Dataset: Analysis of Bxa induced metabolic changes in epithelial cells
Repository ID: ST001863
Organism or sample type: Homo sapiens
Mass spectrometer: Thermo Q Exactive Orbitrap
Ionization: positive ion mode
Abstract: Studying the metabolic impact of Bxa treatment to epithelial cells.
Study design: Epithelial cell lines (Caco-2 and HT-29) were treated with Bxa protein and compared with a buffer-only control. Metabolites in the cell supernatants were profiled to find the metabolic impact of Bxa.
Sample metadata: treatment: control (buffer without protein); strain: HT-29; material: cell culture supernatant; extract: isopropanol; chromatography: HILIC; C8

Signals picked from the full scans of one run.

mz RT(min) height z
583.255 1.88 5.6e4 1
141.091 1.88 3.6e4 -
233.175 1.88 3.5e4 -
582.248 1.88 2.5e4 -
422.384 1.88 2.4e4 -
382.244 1.88 2.4e4 -
480.281 1.88 1.3e5 1
345.202 1.88 4.4e4 -
406.244 1.88 2.8e4 -
279.180 1.88 2.2e4 -
225.149 1.88 2.0e4 -
550.163 1.89 1.5e5 1
123.080 1.89 1.2e5 -
394.353 1.89 7.1e4 -
169.086 1.89 6.5e4 -
408.369 1.89 6.4e4 1
355.053 1.89 6.0e4 -
208.097 1.89 4.9e4 -
401.229 1.89 3.9e4 -
235.190 1.89 3.9e4 -
200.201 1.89 3.9e4 -
287.149 1.89 3.3e4 -
155.107 1.89 3.0e4 -
303.180 1.89 2.8e4 -
295.154 1.89 2.7e4 -
370.332 1.89 2.5e4 -
377.327 1.89 2.4e4 -
391.342 1.89 2.1e4 -
506.173 1.89 1.9e4 -
438.379 1.90 2.0e5 1
183.078 1.90 1.6e5 -
309.127 1.90 1.3e5 1
380.337 1.90 1.2e5 1
263.121 1.90 1.1e5 1
258.207 1.90 9.9e4 -
101.060 1.90 9.6e4 -
235.154 1.90 9.5e4 -
321.160 1.90 8.7e4 -
253.144 1.90 7.5e4 -
289.165 1.90 7.2e4 -
524.307 1.90 6.9e4 1
211.169 1.90 6.7e4 -
183.102 1.90 6.7e4 -
452.395 1.90 6.5e4 1
293.196 1.90 5.7e4 -
271.154 1.90 5.4e4 -
256.227 1.90 5.2e4 -
181.026 1.90 4.9e4 -
365.223 1.90 4.9e4 -
351.207 1.90 4.8e4 -
193.159 1.90 4.6e4 -
194.081 1.90 4.6e4 -
301.119 1.90 4.3e4 -
302.269 1.90 4.3e4 -
269.138 1.90 4.2e4 -
444.333 1.90 4.2e4 -
227.128 1.90 4.2e4 -
363.311 1.90 4.2e4 -
731.102 1.90 4.0e4 1
315.134 1.90 3.9e4 -
245.138 1.90 3.7e4 -
267.159 1.90 3.6e4 -
301.090 1.90 3.4e4 -
139.075 1.90 3.3e4 -
216.159 1.90 3.3e4 -
175.148 1.90 3.2e4 -
213.112 1.90 3.1e4 -
222.113 1.90 3.0e4 -
200.164 1.90 2.7e4 -
283.154 1.90 2.6e4 -
207.138 1.90 2.6e4 -
251.128 1.90 2.6e4 -
343.188 1.90 2.5e4 -
209.117 1.90 2.5e4 -
215.128 1.90 2.5e4 -
281.175 1.90 2.4e4 -
352.306 1.90 2.4e4 -
291.243 1.90 2.4e4 -
91.054 1.90 2.4e4 -
254.212 1.90 2.4e4 -
339.171 1.90 2.3e4 -
179.107 1.90 2.3e4 -
313.165 1.90 2.3e4 -
306.155 1.90 2.2e4 -
223.133 1.90 2.2e4 -
240.196 1.90 2.2e4 -
311.147 1.90 2.2e4 -
155.047 1.90 2.1e4 -
350.218 1.90 2.1e4 -
257.138 1.90 2.1e4 -
272.222 1.90 2.1e4 -
258.243 1.90 2.1e4 -
310.223 1.90 2.1e4 -
197.117 1.90 1.9e4 -
199.096 1.90 1.9e4 -
353.048 1.90 2.0e5 1
242.212 1.90 1.8e5 -
512.416 1.90 1.5e5 1
424.364 1.90 1.3e5 1
468.390 1.90 1.3e5 1
